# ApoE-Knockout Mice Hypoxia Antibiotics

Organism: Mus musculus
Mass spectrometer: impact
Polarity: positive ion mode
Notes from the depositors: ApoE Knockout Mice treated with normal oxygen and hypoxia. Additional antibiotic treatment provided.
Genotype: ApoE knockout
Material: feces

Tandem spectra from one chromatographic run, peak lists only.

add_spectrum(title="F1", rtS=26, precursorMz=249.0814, mass=[80.0516, 82.0143, 82.9950, 84.0803, 91.0569, 101.0061, 103.0249, 111.0425, 114.0666, 119.0192, 121.0201, 121.0343, 122.0728, 123.0947, 127.0215, 129.0389, 129.0996, 136.0604, 137.0288, 138.0269, 139.0276, 145.0350, 147.0330, 147.0511, 147.9805, 149.0300, 162.0592, 163.0459, 164.0443, 165.0448, 168.0075, 175.0437, 186.1122, 189.0586, 190.9580, 205.0538], rel=[99, 80, 119, 121, 155, 108, 138, 83, 133, 271, 127, 303, 82, 80, 173, 135, 87, 95, 999, 197, 178, 379, 108, 188, 82, 80, 263, 400, 106, 195, 80, 95, 89, 91, 97, 398])

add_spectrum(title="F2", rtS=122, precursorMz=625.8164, mass=[110.0699, 120.0794, 129.1004, 136.0751, 187.1426, 188.0700, 188.1470, 213.1588, 215.1389, 217.1346, 267.1092, 475.9908, 478.9879, 490.2630, 540.0073, 541.0067, 622.0276, 623.0312, 624.0338], rel=[49, 68, 80, 59, 284, 51, 42, 52, 81, 65, 40, 46, 41, 42, 70, 103, 206, 999, 211])

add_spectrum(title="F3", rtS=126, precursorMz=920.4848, mass=[120.0797, 136.0752, 185.1664, 186.0870, 197.1275, 233.1270, 234.1319, 235.1075, 261.1234, 263.1400, 264.1374, 332.1611, 333.1677, 342.1171, 349.1490, 377.1809, 401.1826, 418.2028, 429.1736, 446.2002, 447.2042, 473.2318, 478.2513, 544.3073, 559.2894, 570.2744, 613.3361, 641.3340, 642.3314, 658.3474, 660.3548, 708.3322, 709.3328, 710.3472, 829.4487, 920.4830], rel=[105, 144, 119, 123, 137, 314, 166, 101, 307, 646, 144, 312, 100, 109, 127, 350, 132, 111, 109, 999, 284, 141, 104, 236, 105, 105, 166, 158, 106, 419, 130, 670, 297, 119, 104, 337])

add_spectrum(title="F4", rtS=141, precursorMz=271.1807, mass=[83.0582, 91.0493, 95.0845, 99.0285, 105.0717, 106.0684, 110.0710, 111.0761, 115.0413, 117.0678, 120.0418, 123.0473, 129.0725, 133.1020, 146.0947, 154.1110, 157.1043, 182.0966, 184.7788, 186.0921, 187.0980, 188.0987, 199.1004, 209.1515, 214.1251, 215.1272, 216.1332, 227.1143, 229.1348, 239.0714, 241.1320, 242.1391, 247.1234, 256.1136, 256.1548, 271.1797], rel=[102, 70, 93, 73, 135, 75, 81, 73, 70, 85, 70, 79, 93, 108, 81, 79, 97, 85, 81, 153, 216, 73, 75, 91, 205, 415, 122, 131, 77, 73, 330, 118, 100, 87, 361, 999])

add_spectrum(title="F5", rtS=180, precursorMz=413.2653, mass=[84.0788, 91.0540, 107.0851, 119.0924, 131.0843, 133.1021, 135.1150, 143.0940, 145.0986, 147.1172, 149.1359, 150.1388, 157.0989, 159.1152, 163.1482, 171.1150, 175.1472, 181.0997, 183.1178, 190.0786, 197.1249, 199.1467, 201.1602, 203.1758, 217.1610, 235.1634, 249.1297, 251.1706, 253.1470, 253.1971, 255.2082, 291.2036, 357.2664, 395.2939, 395.3564, 413.2656], rel=[51, 55, 47, 71, 65, 87, 95, 49, 111, 55, 72, 56, 58, 81, 65, 52, 61, 57, 82, 49, 61, 76, 83, 51, 75, 80, 57, 56, 52, 70, 97, 54, 60, 66, 80, 999])

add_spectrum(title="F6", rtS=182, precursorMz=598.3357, mass=[84.0777, 86.0954, 93.0668, 107.0844, 114.0402, 126.0185, 137.0448, 140.0677, 146.0586, 147.0736, 156.0852, 160.0156, 162.0543, 163.0572, 169.0417, 180.1026, 182.0765, 190.0484, 191.0508, 208.0597, 209.0629, 209.1370, 215.1848, 227.1841, 233.1325, 245.1376, 247.1734, 261.1832, 266.1416, 274.0845, 298.2770, 306.1351, 337.2408, 355.2605, 356.2656, 396.2832], rel=[48, 48, 59, 47, 44, 47, 45, 51, 80, 43, 53, 43, 999, 114, 45, 67, 51, 291, 67, 406, 95, 69, 44, 47, 43, 74, 51, 54, 44, 44, 44, 48, 43, 306, 155, 47])

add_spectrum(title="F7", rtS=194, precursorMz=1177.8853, mass=[339.2668, 357.2784, 358.2823, 375.2895, 376.2924, 785.5869, 786.5959], rel=[66, 999, 276, 160, 40, 97, 61])

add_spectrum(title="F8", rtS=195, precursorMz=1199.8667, mass=[413.2646, 414.2671, 415.2814, 416.2860, 417.2817, 433.2912, 434.2915, 807.5712, 808.5791], rel=[316, 112, 999, 329, 43, 342, 91, 164, 104])

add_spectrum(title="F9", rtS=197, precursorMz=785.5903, mass=[184.0735, 185.0765, 195.1397, 339.2660, 355.2588, 357.2759, 358.2812], rel=[999, 52, 51, 48, 54, 573, 149])

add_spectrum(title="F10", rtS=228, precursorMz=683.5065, mass=[130.0657, 137.0847, 149.0580, 153.0571, 159.1124, 161.1362, 176.0357, 183.0934, 184.0783, 185.1335, 186.0740, 204.0850, 226.1016, 237.0956, 259.1063, 274.1040, 275.1799, 281.2331, 282.2820, 283.2891, 300.2911, 340.0452, 347.2206, 351.1210, 351.2254, 360.7006, 361.2730, 363.2770, 375.7441, 402.1035, 413.2893, 498.2215, 501.2709, 621.8253, 630.8358, 683.5052], rel=[41, 48, 54, 50, 45, 50, 47, 47, 47, 57, 81, 50, 53, 45, 59, 47, 54, 32, 54, 57, 44, 45, 41, 45, 53, 54, 56, 57, 71, 53, 50, 50, 81, 56, 51, 999])

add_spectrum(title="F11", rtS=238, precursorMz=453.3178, mass=[91.0456, 107.0850, 109.1022, 111.0845, 115.0359, 120.0789, 121.0995, 123.0455, 123.1148, 133.0931, 137.0606, 145.1027, 147.1176, 161.1259, 169.0934, 170.1100, 171.1115, 172.9869, 173.1250, 187.1479, 191.1839, 198.1547, 201.1606, 207.1060, 217.1651, 228.2328, 240.0979, 253.1767, 263.0513, 285.1895, 292.1082, 325.2533, 332.1599, 349.2170, 399.3095, 453.3179], rel=[99, 89, 86, 89, 136, 99, 102, 92, 99, 118, 233, 264, 94, 81, 228, 84, 84, 84, 102, 144, 94, 97, 133, 81, 102, 81, 94, 97, 84, 89, 92, 141, 107, 86, 102, 999])

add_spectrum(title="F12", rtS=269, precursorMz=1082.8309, mass=[146.9822, 164.9924, 575.4989, 577.5212, 578.5261, 599.4996, 600.5027, 723.4928, 724.4911, 725.5002, 780.5528, 781.5681, 782.5643, 783.5703, 784.5764], rel=[400, 83, 44, 85, 90, 166, 131, 500, 109, 50, 116, 64, 999, 463, 127])
